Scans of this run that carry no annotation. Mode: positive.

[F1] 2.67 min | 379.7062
strong (>30%): 102.0476 118.0799 120.0750 143.1114 171.1071 199.1031 217.1315 227.1008 245.1256 268.1630 344.1815
medium (5-30%): 169.0921 229.1122 326.1729

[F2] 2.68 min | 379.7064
strong (>30%): 102.0485 118.0804 120.0755 143.1120 217.1305 245.1274 344.1852
medium (5-30%): 86.0905 110.0675 169.0933 185.1592 227.0978 229.1127 246.1273

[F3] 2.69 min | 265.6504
strong (>30%): 86.0890 127.0779 132.0968 155.0733 186.1022
medium (5-30%): 112.0693 120.0730 128.0849 137.9843 148.9949 166.0375 205.0586 217.1355 230.1389

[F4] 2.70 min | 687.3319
strong (>30%): 229.1542
medium (5-30%): 120.0550 167.0777 212.0994 217.0804 230.1127 230.1544 312.1868 313.1975 332.1506 356.2163 440.2560 534.2243 573.2576

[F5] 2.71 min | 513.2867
strong (>30%): 171.1446 245.1122
medium (5-30%): 86.0873 120.0730 167.1125 199.1424 217.1301 228.1318 229.1553 246.1183 278.1651 342.1812 373.1667 455.2664

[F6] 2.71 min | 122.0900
strong (>30%): 105.0634
medium (5-30%): 79.0449 122.0914
weak (<5%): 106.0682

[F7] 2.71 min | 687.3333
strong (>30%): 217.0767 229.1567 230.1099 288.1235 455.2843
medium (5-30%): 116.0694 185.0829 195.1083 211.1463 231.1083 356.2141 414.2372 440.2387 478.2427

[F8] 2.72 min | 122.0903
strong (>30%): 105.0627
medium (5-30%): 79.0450 106.0671 122.0897
weak (<5%): 117.9479

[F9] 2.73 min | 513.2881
strong (>30%): 171.1452 245.1101
medium (5-30%): 84.0363 86.0884 101.0638 120.0739 199.1417 200.1507 217.1302 246.1160 342.1840 414.2210 455.2563 490.2346

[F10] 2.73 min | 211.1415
strong (>30%): 211.1396
medium (5-30%): 86.0873 137.0779 154.0726 155.1457 164.0868 166.1169 183.1457 196.1278
weak (<5%): 113.0555 114.0872 153.0670 166.0731 186.9635

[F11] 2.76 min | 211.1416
strong (>30%): 211.1417
medium (5-30%): 86.0902 154.0733 183.1503 195.0945
weak (<5%): 98.0060 105.0268 138.1232 154.0475 155.1461 178.0562 183.1175 183.9085 206.0269

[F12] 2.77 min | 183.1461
strong (>30%): 156.1337
medium (5-30%): 157.1376 183.1464
weak (<5%): 85.0561 141.9518 159.9610

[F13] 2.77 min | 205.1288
strong (>30%): 205.1271
medium (5-30%): 178.1177 196.1265
weak (<5%): 91.0427 147.0376 153.0688 158.1098 171.0081 179.1253 188.0717 189.0725

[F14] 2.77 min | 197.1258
strong (>30%): 197.1265
medium (5-30%): 124.1046 139.1020 152.1058 154.0680 158.9906 169.1288 175.0767
weak (<5%): 125.1095 138.0608 141.1340 153.1037 156.9801 165.0178

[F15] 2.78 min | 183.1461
strong (>30%): 156.1343
medium (5-30%): 85.0565 157.1371 183.1468
weak (<5%): 161.0963

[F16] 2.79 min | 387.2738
strong (>30%): 205.1272
medium (5-30%): 84.0363 86.0889 111.0368 122.0632 206.1345 229.1522 240.0023 299.1108 300.1179 312.9822 322.0546 322.1852 365.1837

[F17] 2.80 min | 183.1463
strong (>30%): 156.1341 183.1477
medium (5-30%): 113.9596 138.0592 140.1058 143.0873 150.0431 157.1316 159.9670 161.0969 162.0944 169.0555 177.9751 179.1211

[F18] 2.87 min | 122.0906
strong (>30%): 105.0633
medium (5-30%): 106.0678 122.0907

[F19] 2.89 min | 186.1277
strong (>30%): 163.1115
medium (5-30%): 75.0200 83.0751 84.9502 86.0910 93.0290 114.0857 117.9493 145.0999 147.0329 158.1278 164.1158 166.0678 186.1242

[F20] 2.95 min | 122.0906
strong (>30%): 105.0635
medium (5-30%): 122.0923
weak (<5%): 106.0668

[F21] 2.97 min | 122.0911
strong (>30%): 105.0632
medium (5-30%): 79.0446 106.0659 122.0889
weak (<5%): 99.9414

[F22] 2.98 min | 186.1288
strong (>30%): 163.1125 181.1214
medium (5-30%): 114.0831 121.0610 128.0895 129.1048 135.0836 143.0537 143.0738 143.9946 146.1141 155.9567 171.0676 182.0596

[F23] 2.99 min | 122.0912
strong (>30%): 105.0634
medium (5-30%): 79.0451 106.0649 122.0901

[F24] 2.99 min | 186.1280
strong (>30%): 163.1113 164.1117
medium (5-30%): 75.0196 86.9303 109.0421 115.0463 127.0892 140.0970 145.1012 146.1023 155.0598 163.9862 181.1193 182.1321

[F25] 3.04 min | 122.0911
strong (>30%): 105.0634
medium (5-30%): 79.0468 122.0909
weak (<5%): 103.0441 106.0636

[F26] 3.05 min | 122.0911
strong (>30%): 105.0631
medium (5-30%): 79.0453 103.0442 106.0672 122.0911

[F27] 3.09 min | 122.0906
strong (>30%): 105.0627
medium (5-30%): 79.0453 106.0668 122.0901

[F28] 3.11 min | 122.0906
strong (>30%): 105.0624 122.0900
medium (5-30%): 79.0460
weak (<5%): 88.0933

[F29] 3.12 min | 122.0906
strong (>30%): 105.0638
medium (5-30%): 106.0660 122.0912
weak (<5%): 77.0267 108.9492

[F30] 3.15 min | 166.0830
strong (>30%): 84.9521 120.0760
medium (5-30%): 95.0026 103.0469 121.0784 125.9792 135.0856 139.0554 139.1195 139.9806 143.9888 151.0325 152.0520 166.0802

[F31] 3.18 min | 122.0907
strong (>30%): 105.0639
medium (5-30%): 79.0445 106.0646 122.0916
weak (<5%): 105.1022

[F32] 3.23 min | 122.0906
strong (>30%): 105.0639
medium (5-30%): 79.0458 106.0639 120.0144 122.0898

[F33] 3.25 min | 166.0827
strong (>30%): 82.0577 84.9534 96.0730 111.1114 120.0757
medium (5-30%): 102.9623 103.0453 109.0945 117.0489 121.0953 125.9799 138.1220 149.0538 156.1337

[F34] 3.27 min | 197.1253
strong (>30%): 197.1244
medium (5-30%): 74.9244 100.0714 115.9791 131.9503 138.0511 141.1351 154.0660 156.9828 169.1263 173.0630
weak (<5%): 138.9485

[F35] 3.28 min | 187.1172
strong (>30%): 187.1167
medium (5-30%): 84.9472 95.0518 124.0272 125.0648 147.0958 152.0623 161.0637 163.1118 167.9680 169.0045 172.0070 177.0059 180.8326

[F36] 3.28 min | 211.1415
strong (>30%): 211.1392
medium (5-30%): 86.0885 98.0555 114.0829 138.1225 161.0077 166.1151 170.9612 183.1430
weak (<5%): 112.0189 126.0718 133.0168 154.0693 186.0343

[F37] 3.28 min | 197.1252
strong (>30%): 197.1262
medium (5-30%): 84.9526 110.0653 124.1109 136.9236 137.0927 145.9861 152.1067 154.0701 156.9709 165.1328 169.1326 187.0817 191.9624

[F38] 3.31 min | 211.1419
strong (>30%): 211.1410
medium (5-30%): 86.0874 154.0657
weak (<5%): 84.9449 98.0516 114.0862 128.9803 140.0867 147.9366 150.0871 161.0111 185.1270 201.0226 202.0345

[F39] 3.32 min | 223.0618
strong (>30%): 182.9505 200.1017 207.0298 209.0057 223.0612
medium (5-30%): 84.9526 97.0563 106.9246 115.0603 130.9558 132.0757 162.9654 201.0034 204.9807

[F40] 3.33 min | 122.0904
strong (>30%): 105.0632
medium (5-30%): 103.0465 122.0926
weak (<5%): 79.0405 103.1098 105.0281

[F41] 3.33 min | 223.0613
strong (>30%): 159.9648 207.0310 209.0100 223.0635
medium (5-30%): 81.0591 98.0534 168.0861 184.8261 190.9959 192.9944 195.0290 198.9923 200.9860 219.0190

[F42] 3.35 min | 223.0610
strong (>30%): 163.0539 196.9716 209.0105 218.0291 223.0595
medium (5-30%): 105.0272 130.0420 135.0011 145.0637 207.9817 209.0474 211.0046 212.9283 220.9450

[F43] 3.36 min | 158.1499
strong (>30%): 158.1494
medium (5-30%): 74.9214 117.9422 117.9591 119.0091 130.0563 133.9764 139.1093 151.9727 152.9731

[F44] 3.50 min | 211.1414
strong (>30%): 211.1415
medium (5-30%): 84.9486 86.0900 98.0537 114.0857 126.0719 138.1177 154.0656 183.1452
weak (<5%): 131.9878 146.9915 155.1443 162.0230 189.0877

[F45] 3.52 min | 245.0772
strong (>30%): 245.0750
medium (5-30%): 120.0763 154.0686 168.9757 171.0542 173.0814 181.0848 195.9689 202.1168 203.9984 217.1263 218.1082 228.2382 239.0962

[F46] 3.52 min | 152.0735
strong (>30%): 101.0220 103.9986 110.0285 114.0345 120.0514 129.0538 137.9359 138.0144 150.0647
medium (5-30%): 98.9741 124.0026 128.0165 128.9780 140.0325

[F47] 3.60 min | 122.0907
strong (>30%): 105.0628 122.0901
medium (5-30%): 79.0446 103.0458 106.0662
weak (<5%): 86.0260 96.9999

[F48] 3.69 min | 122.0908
strong (>30%): 105.0622 122.0900
medium (5-30%): 79.0451 106.0656
weak (<5%): 79.0127 97.9879

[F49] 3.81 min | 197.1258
strong (>30%): 197.1258
medium (5-30%): 169.1307
weak (<5%): 98.0584 123.0811 124.0959 126.0749 129.0973 133.9662 153.0574

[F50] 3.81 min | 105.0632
strong (>30%): 105.0629
medium (5-30%): 103.0342

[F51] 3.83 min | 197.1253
strong (>30%): 197.1248
medium (5-30%): 98.0511 141.1341 154.0655 169.1266 174.9719 190.9771
weak (<5%): 74.9216 132.9911 156.9520 181.0661 193.0161

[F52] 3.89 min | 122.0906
strong (>30%): 105.0629
medium (5-30%): 79.0454 103.0457 106.0663 122.0920
weak (<5%): 78.9764 88.0143 98.9771

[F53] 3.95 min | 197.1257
strong (>30%): 197.1250
medium (5-30%): 98.0546 100.0666 125.0629 141.1323 153.1337 169.1233 173.0402 181.1022
weak (<5%): 168.0693

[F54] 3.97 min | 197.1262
strong (>30%): 197.1269
medium (5-30%): 95.0407 98.0545 98.9667 111.0355 141.1426 154.0720 167.0604 168.0672 169.1323
weak (<5%): 96.0425 120.9778 126.0729 136.9181

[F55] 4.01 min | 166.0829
strong (>30%): 84.9523 120.0743 166.0820
medium (5-30%): 84.0347 85.0194 102.9523 120.9716 121.9677 125.9798 138.0141 139.1162 148.0789 161.0645 162.0029

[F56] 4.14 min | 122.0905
strong (>30%): 105.0631
medium (5-30%): 103.0483 106.0694 122.0918

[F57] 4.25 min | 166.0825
strong (>30%): 84.9509 120.0739
medium (5-30%): 102.9635 120.9711 121.0779 125.9786 128.9817 142.9945 143.9899 149.0598 156.0422 159.9366 160.9807 163.0637

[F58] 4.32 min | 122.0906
strong (>30%): 105.0626
medium (5-30%): 79.0440 88.0157 103.0433 106.0688 122.0924

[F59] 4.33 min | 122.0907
strong (>30%): 105.0630
medium (5-30%): 103.0497 106.0668 122.0898
weak (<5%): 96.0449 99.9418 112.0354 113.9587

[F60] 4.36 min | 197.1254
strong (>30%): 197.1259
medium (5-30%): 98.0540 137.1014 154.0702 161.1339 169.1320 174.9870 177.1187 179.0340
weak (<5%): 115.9524 150.9629 168.1309 180.0919 182.0780

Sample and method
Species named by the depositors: Homo sapiens
MS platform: maXis
Method: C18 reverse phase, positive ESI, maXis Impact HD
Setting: aerobic
Material: culture supernatant
Medium: tryptic soy broth
Extract: SPE, 100% methanol elution
Strain: Actinomyces sp. F0386
Title: HMP cultures full set
